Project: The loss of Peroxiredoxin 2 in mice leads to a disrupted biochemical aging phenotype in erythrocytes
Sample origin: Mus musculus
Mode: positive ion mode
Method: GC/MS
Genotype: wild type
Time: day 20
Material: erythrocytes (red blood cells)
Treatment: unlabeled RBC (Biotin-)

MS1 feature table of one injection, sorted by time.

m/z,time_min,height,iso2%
208.1,3.88,2.2e5,-
71.1,3.88,1.8e5,-
189.4,3.90,7.2e4,-
120.1,3.90,2.2e5,-
119.3,3.90,1.5e5,-
189.2,3.90,1.1e5,-
169.9,3.92,7.1e4,-
191.8,3.93,1.7e5,-
190.1,3.93,8.0e4,-
57.1,3.93,6.5e4,-
194.2,3.94,8.8e4,-
146.3,3.95,9.7e4,-
126.1,3.95,6.3e4,-
79.1,3.95,7.0e4,-
157.0,3.96,2.4e5,-
130.8,3.96,7.9e4,-
142.9,3.96,6.7e4,-
156.1,3.96,6.1e4,-
65.9,3.96,6.1e4,-
67.0,3.96,7.1e4,-
68.6,3.96,6.8e4,-
280.8,3.96,1.3e5,-
70.0,3.97,7.3e4,-
66.2,3.97,7.2e4,-
145.3,3.97,6.7e4,-
206.5,3.98,1.3e5,-
57.2,3.98,6.0e4,-
96.0,3.98,8.4e4,-
148.7,3.99,6.0e4,-
187.6,4.00,8.0e4,-
76.6,4.00,2.6e5,-
132.8,4.00,8.5e4,-
169.9,4.01,1.1e5,-
187.8,4.03,1.6e5,-
145.9,4.03,6.1e4,-
95.9,4.04,7.9e4,-
143.2,4.04,7.4e4,-
248.2,4.06,1.2e5,-
249.0,4.06,8.3e4,-
96.2,4.06,7.8e4,-
280.6,4.06,8.4e4,-
261.4,4.07,2.7e5,-
194.2,4.07,8.7e4,-
205.6,4.07,8.2e4,-
190.1,4.07,7.4e4,-
132.1,4.08,2.7e5,-
224.1,4.08,2.6e5,-
117.1,4.08,2.5e5,-
178.1,4.08,2.3e5,6
130.2,4.08,2.3e5,-
265.2,4.08,2.2e5,-
115.1,4.08,2.1e5,-
316.1,4.08,2.0e5,-
189.1,4.08,1.7e5,-
103.0,4.08,1.5e5,-
268.2,4.08,1.5e5,-
144.1,4.08,1.4e5,-
137.1,4.08,1.3e5,-
57.1,4.08,1.1e5,-
129.0,4.08,1.1e5,-
159.1,4.08,1.0e5,-
160.1,4.08,1.0e5,-
121.0,4.08,9.6e4,-
87.1,4.08,8.1e4,-
250.1,4.08,8.0e4,-
104.9,4.08,7.6e4,-
154.1,4.08,6.7e4,-
63.1,4.08,6.7e4,-
89.1,4.08,6.4e4,-
136.1,4.08,6.3e4,-
135.0,4.08,2.9e5,-
114.9,4.08,2.5e5,-
173.2,4.08,2.4e5,-
58.1,4.08,2.3e5,-
71.2,4.08,2.1e5,-
191.1,4.08,1.7e5,-
205.1,4.08,1.6e5,-
99.3,4.08,1.5e5,-
70.1,4.08,1.4e5,-
206.2,4.08,1.2e5,-
86.1,4.08,1.2e5,-
143.2,4.08,1.1e5,-
134.1,4.08,9.8e4,-
169.1,4.08,9.7e4,-
122.1,4.08,9.1e4,-
118.1,4.08,8.9e4,-
172.2,4.08,7.4e4,-
123.1,4.08,6.6e4,-
85.1,4.08,6.3e4,-
177.2,4.08,8.1e4,-
66.0,4.08,7.8e4,-
210.2,4.09,7.1e4,-
96.0,4.10,7.1e4,-
66.3,4.10,6.4e4,-
125.2,4.11,1.7e5,-
56.1,4.11,1.5e5,-
110.1,4.11,1.3e5,-
55.1,4.11,9.6e4,-
68.2,4.11,8.5e4,-
82.2,4.11,5.9e4,-
102.2,4.11,6.8e4,-
115.2,4.13,1.3e5,-
146.6,4.15,2.3e5,-
206.0,4.15,9.2e4,-
189.2,4.15,7.4e4,-
205.0,4.15,6.5e4,-
295.2,4.15,2.2e5,27
86.1,4.15,7.5e4,-
193.1,4.15,1.1e5,-
205.4,4.15,6.9e4,-
96.3,4.15,6.0e4,-
71.6,4.16,7.6e4,-
282.2,4.17,6.4e4,-
145.8,4.17,5.9e4,-
265.1,4.19,6.6e4,-
318.1,4.19,1.9e5,-
225.1,4.19,1.3e5,-
170.1,4.20,8.4e4,-
193.5,4.20,7.1e4,-
191.4,4.20,9.5e4,-
146.5,4.21,1.5e5,-
174.2,4.21,7.4e4,-
87.0,4.21,6.7e4,-
58.1,4.22,1.2e5,-
57.2,4.22,7.4e4,-
70.1,4.22,6.4e4,-
85.1,4.22,1.1e5,-
190.6,4.22,8.9e4,-
131.1,4.23,7.2e4,-
172.2,4.23,6.7e4,-
57.3,4.26,6.4e4,-
132.9,4.27,6.6e4,-
206.3,4.27,1.2e5,-
96.0,4.27,6.5e4,-
205.8,4.28,9.4e4,-
187.5,4.28,7.1e4,-
191.7,4.29,8.1e4,-
78.3,4.29,7.1e4,-
84.1,4.29,6.5e4,-
50.7,4.29,8.3e4,-
57.1,4.30,1.7e5,-
71.7,4.30,1.3e5,-
205.4,4.30,9.3e4,-
209.1,4.31,1.6e5,-
206.2,4.31,2.4e5,-
295.1,4.31,7.6e4,-
178.1,4.31,6.4e4,-
156.2,4.32,8.4e4,-
100.2,4.33,2.8e5,-
70.1,4.33,2.0e5,-
86.1,4.33,1.9e5,-
173.3,4.33,1.3e5,-
172.7,4.34,1.2e5,-
151.2,4.35,1.6e5,10
170.1,4.35,1.1e5,-
129.2,4.35,2.6e5,-
144.2,4.35,2.4e5,-
218.4,4.35,2.0e5,-
203.0,4.35,1.5e5,-
51.1,4.35,1.2e5,-
113.2,4.35,7.2e4,-
104.8,4.35,6.1e4,-
52.0,4.36,2.7e5,-
60.1,4.36,2.3e5,-
56.1,4.36,2.0e5,-
88.9,4.36,1.6e5,-
143.2,4.36,1.4e5,-
194.1,4.36,1.1e5,-
105.1,4.36,1.1e5,18
99.1,4.36,1.0e5,-
85.2,4.36,8.2e4,-
64.2,4.36,7.1e4,-
52.8,4.36,6.2e4,-
104.0,4.36,6.1e4,-
57.1,4.36,2.8e5,-
103.0,4.36,2.1e5,-
114.2,4.36,1.1e5,-
203.4,4.36,6.5e4,-
282.1,4.39,6.4e4,-
78.1,4.40,8.9e4,-
146.2,4.40,6.4e4,-
103.0,4.42,8.2e4,-
220.8,4.42,2.9e5,-
265.1,4.42,8.8e4,-
145.8,4.42,7.9e4,-
221.2,4.42,2.8e5,-
222.2,4.42,9.6e4,-
280.7,4.42,6.3e4,-
206.3,4.45,9.7e4,-
190.8,4.45,9.4e4,-
169.7,4.45,8.1e4,-
148.2,4.46,1.9e5,-
100.0,4.46,1.4e5,-
146.2,4.46,1.3e5,-
193.2,4.46,1.2e5,-
71.2,4.46,9.8e4,-
58.1,4.46,8.3e4,-
131.4,4.46,6.3e4,-
180.1,4.46,6.3e4,-
272.2,4.46,2.3e5,-
56.2,4.46,1.5e5,-
149.1,4.46,1.3e5,-
102.3,4.46,1.1e5,-
242.2,4.46,1.1e5,-
131.0,4.46,9.3e4,-
145.0,4.46,8.9e4,-
86.3,4.46,8.8e4,-
151.1,4.46,7.3e4,-
55.2,4.46,7.1e4,-
190.3,4.46,6.2e4,-
87.2,4.46,6.0e4,-
225.2,4.47,2.9e5,13
318.2,4.47,1.6e5,-
145.8,4.47,8.8e4,-
194.1,4.47,8.0e4,-
84.0,4.47,7.4e4,-
101.4,4.47,7.4e4,-
170.1,4.47,7.1e4,-
189.6,4.47,6.5e4,-
78.1,4.47,6.0e4,-
317.7,4.47,8.3e4,-
66.0,4.49,8.1e4,-
118.0,4.50,9.5e4,-
86.1,4.50,9.3e4,-
132.1,4.50,1.1e5,-
96.2,4.50,8.7e4,-
205.6,4.51,6.5e4,-
71.8,4.52,2.1e5,-
131.0,4.52,6.4e4,-
189.2,4.52,7.1e4,-
283.1,4.52,6.0e4,-
190.3,4.53,6.6e4,-
187.7,4.54,9.5e4,-
133.1,4.55,1.4e5,-
206.3,4.55,8.3e4,-
56.0,4.56,7.4e4,-
78.0,4.57,8.6e4,-
96.0,4.57,7.6e4,-
119.6,4.57,6.3e4,-
55.1,4.58,6.3e4,-
146.4,4.59,8.4e4,-
57.5,4.61,6.3e4,-
86.2,4.61,6.3e4,-
148.1,4.61,1.5e5,-
209.1,4.61,1.2e5,-
193.1,4.61,9.3e4,-
170.1,4.62,9.3e4,-
131.0,4.62,7.2e4,-
206.5,4.62,1.5e5,-
146.5,4.62,1.4e5,-
187.3,4.63,7.9e4,-
163.1,4.64,8.6e4,-
84.1,4.64,6.6e4,-
70.1,4.64,6.4e4,-
133.1,4.64,1.1e5,-
190.3,4.64,8.8e4,-
206.1,4.67,8.3e4,-
66.1,4.68,6.7e4,-
101.1,4.69,2.0e5,-
141.3,4.69,1.5e5,-
146.0,4.69,9.9e4,-
103.0,4.69,9.2e4,-
204.0,4.69,7.2e4,-
130.8,4.69,6.0e4,-
203.2,4.69,2.7e5,17
116.1,4.69,2.2e5,-
61.1,4.69,9.8e4,-
186.8,4.69,7.3e4,-
142.2,4.70,2.2e5,-
101.0,4.70,9.9e4,-
281.2,4.70,1.6e5,-
193.3,4.72,7.4e4,-
149.1,4.72,2.5e5,-
270.2,4.72,1.9e5,-
194.3,4.72,7.7e4,-
80.5,4.72,7.0e4,-
63.2,4.73,2.8e5,-
83.1,4.73,2.6e5,-
119.4,4.73,2.5e5,-
68.2,4.73,2.2e5,-
131.1,4.73,2.1e5,-
104.0,4.73,1.9e5,-
107.2,4.73,1.9e5,-
126.1,4.73,1.8e5,-
142.6,4.73,1.6e5,-
50.4,4.73,1.3e5,-
81.1,4.73,1.2e5,-
53.1,4.73,1.2e5,-
195.1,4.73,1.2e5,-
269.2,4.73,1.1e5,-
51.2,4.73,1.0e5,-
90.0,4.73,7.7e4,-
82.1,4.73,7.3e4,-
108.1,4.73,7.3e4,-
185.2,4.73,7.1e4,-
241.2,4.73,6.8e4,-
135.2,4.73,6.6e4,-
61.1,4.73,6.4e4,-
106.9,4.73,1.2e5,-
62.9,4.74,1.1e5,-
89.1,4.74,1.1e5,-
97.1,4.74,7.6e4,-
91.0,4.74,7.5e4,-
66.1,4.74,1.4e5,-
191.1,4.74,1.4e5,-
114.2,4.75,2.7e5,-
103.0,4.75,2.3e5,-
218.2,4.75,1.8e5,-
133.1,4.75,1.7e5,-
132.1,4.75,1.4e5,-
94.1,4.75,1.3e5,-
189.3,4.75,1.2e5,-
193.1,4.75,1.1e5,-
60.1,4.75,1.1e5,-
101.0,4.75,8.2e4,-
102.1,4.75,1.2e5,-
87.4,4.75,9.6e4,-
93.7,4.75,6.7e4,-
96.1,4.77,2.2e5,-
68.1,4.77,2.0e5,-
171.1,4.77,7.7e4,-
169.2,4.77,7.0e4,-
206.5,4.79,1.8e5,-
132.7,4.80,6.7e4,-
191.1,4.81,1.1e5,-
281.2,4.82,1.6e5,-
86.1,4.84,1.0e5,-
282.1,4.84,5.9e4,-
66.1,4.85,1.6e5,-
209.1,4.85,1.0e5,-
70.1,4.85,2.4e5,-
91.1,4.85,2.0e5,-
61.1,4.85,2.0e5,-
76.1,4.85,1.7e5,-
79.0,4.85,1.2e5,-
107.1,4.85,1.1e5,-
84.0,4.85,1.0e5,-
97.0,4.85,6.4e4,-
130.8,4.85,6.2e4,-
89.1,4.86,1.7e5,-
54.1,4.86,1.7e5,-
57.1,4.86,1.4e5,-
58.3,4.86,1.3e5,-
68.2,4.86,9.6e4,-
60.2,4.86,6.5e4,-
53.2,4.86,6.0e4,-
69.1,4.86,2.1e5,-
154.2,4.86,2.1e5,-
206.0,4.86,8.5e4,-
169.9,4.86,8.3e4,-
169.3,4.86,1.1e5,-
100.0,4.86,9.6e4,-
189.1,4.87,6.3e4,-
170.2,4.87,6.0e4,-
203.3,4.88,2.0e5,-
145.2,4.88,1.4e5,-
116.1,4.88,9.9e4,-
87.0,4.88,7.8e4,-
129.1,4.88,6.2e4,-
188.2,4.89,2.9e5,-
59.1,4.89,2.6e5,-
56.1,4.89,2.4e5,-
63.0,4.89,6.6e4,-
60.2,4.89,6.4e4,-
142.3,4.89,1.7e5,-
120.1,4.89,9.2e4,-
280.8,4.90,9.3e4,-
119.8,4.91,1.2e5,-
282.3,4.91,7.2e4,-
132.6,4.91,7.5e4,-
59.1,4.91,2.8e5,-
66.0,4.91,2.4e5,-
131.1,4.91,1.9e5,-
133.1,4.91,1.8e5,-
58.0,4.91,1.8e5,-
71.2,4.91,1.7e5,-
80.6,4.91,1.4e5,-
87.1,4.91,1.3e5,-
145.7,4.91,1.2e5,-
117.0,4.91,8.5e4,-
193.1,4.91,8.1e4,-
94.7,4.91,6.7e4,-
130.2,4.91,6.3e4,-
176.2,4.92,2.7e5,14
86.1,4.92,1.5e5,-
205.1,4.92,1.1e5,-
61.1,4.92,8.8e4,-
66.9,4.92,7.8e4,-
94.3,4.92,6.9e4,-
132.0,4.92,6.1e4,-
60.0,4.92,6.0e4,-
130.7,4.92,1.3e5,-
65.5,4.92,7.4e4,-
206.4,4.93,1.7e5,-
100.0,4.94,1.2e5,-
78.1,4.95,6.0e4,-
84.1,4.97,6.0e4,-
281.7,4.97,8.3e4,-
280.9,4.97,7.8e4,-
281.2,4.97,1.4e5,-
